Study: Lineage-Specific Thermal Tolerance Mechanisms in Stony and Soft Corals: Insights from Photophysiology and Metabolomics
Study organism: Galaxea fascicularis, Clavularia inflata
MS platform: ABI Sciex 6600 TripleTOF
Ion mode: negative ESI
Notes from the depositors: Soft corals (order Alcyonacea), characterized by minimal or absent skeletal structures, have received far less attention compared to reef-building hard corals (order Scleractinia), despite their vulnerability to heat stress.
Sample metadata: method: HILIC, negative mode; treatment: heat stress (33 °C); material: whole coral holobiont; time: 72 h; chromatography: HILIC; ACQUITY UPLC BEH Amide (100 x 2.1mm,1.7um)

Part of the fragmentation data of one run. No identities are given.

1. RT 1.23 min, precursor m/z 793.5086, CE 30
[793.5132 1000]

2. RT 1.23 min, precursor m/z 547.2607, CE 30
[126.0564 101; 251.2014 1000; 299.0336 156; 299.0566 623]

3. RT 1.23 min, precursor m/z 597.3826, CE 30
[253.0933 210; 301.2129 1000]

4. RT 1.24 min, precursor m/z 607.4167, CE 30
[59.0141 194; 119.0332 61; 531.1628 1000; 531.1816 452]

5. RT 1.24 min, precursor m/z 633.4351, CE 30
[59.0136 1000; 119.0355 77]

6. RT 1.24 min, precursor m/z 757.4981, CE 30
[253.2158 20; 293.2462 18; 521.2850 254; 757.5002 1000]

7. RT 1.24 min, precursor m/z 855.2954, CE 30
[303.2306 43; 757.4951 484; 780.5693 52; 780.5967 138; 781.5930 1000; 781.6260 129; 781.6577 35; 793.5906 70; 809.2631 61; 855.2836 72]

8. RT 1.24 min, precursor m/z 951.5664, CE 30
[722.4725 6; 861.6241 7; 863.4406 8; 863.4781 21; 919.4919 13; 919.5576 74; 951.5718 1000]

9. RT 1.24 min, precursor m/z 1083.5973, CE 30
[125.0377 257; 161.0467 47; 265.0946 61; 271.8649 41; 301.2166 119; 673.3239 65; 681.3550 227; 681.3989 130; 699.3653 99; 951.5324 230; 951.5695 192; 957.5558 1000; 957.5961 115]

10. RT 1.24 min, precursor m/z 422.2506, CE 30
[61.9900 96; 422.2502 1000]

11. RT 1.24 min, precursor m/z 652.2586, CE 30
[277.1154 235; 277.1248 887; 402.1770 188; 652.2523 1000]

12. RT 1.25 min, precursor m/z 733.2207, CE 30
[125.0352 454; 397.1273 485; 531.1743 561; 607.1901 1000]

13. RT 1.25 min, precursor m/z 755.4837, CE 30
[116.9299 35; 253.2141 26; 253.2242 39; 519.2561 75; 519.2656 103; 519.2769 75; 519.2946 56; 593.2271 150; 607.1866 20; 703.5500 109; 755.4941 1000]

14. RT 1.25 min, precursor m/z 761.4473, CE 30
[761.4506 1000; 761.5385 9]

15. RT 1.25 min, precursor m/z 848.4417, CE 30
[134.8938 55; 336.2288 69; 761.4457 366; 763.4519 262; 763.4680 587; 766.4374 184; 766.4917 459; 774.4807 79; 774.5005 316; 786.6275 80; 788.5750 106; 798.5605 54; 804.2473 81; 804.2910 81; 810.6486 189; 812.6351 108; 812.6882 108; 848.4464 1000]

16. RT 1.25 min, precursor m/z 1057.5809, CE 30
[98.0241 74; 125.0364 241; 275.2061 124; 379.1130 58; 629.3320 37; 655.3273 381; 655.3470 114; 673.3228 116; 673.3647 155; 681.3228 78; 751.5386 204; 763.4652 206; 931.5358 1000]

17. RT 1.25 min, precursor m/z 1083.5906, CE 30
[125.0348 559; 275.1968 31; 301.2162 144; 379.1082 108; 379.1308 485; 397.1301 110; 655.3237 496; 673.3319 96; 681.3326 241; 681.3516 434; 681.3741 48; 699.3669 98; 957.5575 1000; 957.5833 400; 1083.5989 182]

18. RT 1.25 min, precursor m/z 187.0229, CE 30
[41.0052 125; 44.9997 218; 54.0374 143; 59.0137 100; 69.0372 81; 71.0159 246; 79.9622 58; 87.0072 60; 87.0128 181; 97.0346 319; 99.0076 1000]

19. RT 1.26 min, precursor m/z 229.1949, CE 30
[96.9600 1000]

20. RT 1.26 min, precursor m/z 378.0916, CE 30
[41.9973 31; 65.9993 126; 78.9615 106; 98.0231 95; 110.0207 75; 112.0421 126; 126.0592 228; 127.0598 283; 128.0702 81; 139.0497 113; 142.0499 1000; 149.0366 598; 168.0294 139; 177.0339 143; 209.0573 449; 245.0919 75]

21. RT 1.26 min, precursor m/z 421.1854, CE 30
[59.0153 687; 80.9652 402; 125.0377 1000]

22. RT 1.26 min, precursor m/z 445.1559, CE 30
[124.0440 189; 137.0584 397; 283.2585 1000; 283.2751 428]

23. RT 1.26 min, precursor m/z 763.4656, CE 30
[763.4674 1000]

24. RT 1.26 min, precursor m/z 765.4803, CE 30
[763.4684 8; 765.4813 1000]

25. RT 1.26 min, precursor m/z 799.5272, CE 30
[725.5303 38; 765.4819 1000; 799.5264 33]

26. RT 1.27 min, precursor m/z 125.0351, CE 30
[42.0002 1000]

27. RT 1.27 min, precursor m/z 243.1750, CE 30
[45.0355 55; 59.0158 126; 61.9889 1000; 62.9901 65; 71.0157 207; 96.9624 242; 99.0054 245; 138.9674 145]

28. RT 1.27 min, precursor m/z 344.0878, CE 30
[41.9982 368; 61.9922 447; 87.0082 529; 138.0561 1000; 228.0827 428]

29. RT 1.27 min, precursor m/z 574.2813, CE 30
[61.9891 1000; 253.1059 36; 275.1915 149; 276.2080 37; 277.2079 81; 278.2149 38; 278.2234 88]

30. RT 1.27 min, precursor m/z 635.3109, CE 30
[61.9873 41; 125.0359 1000]
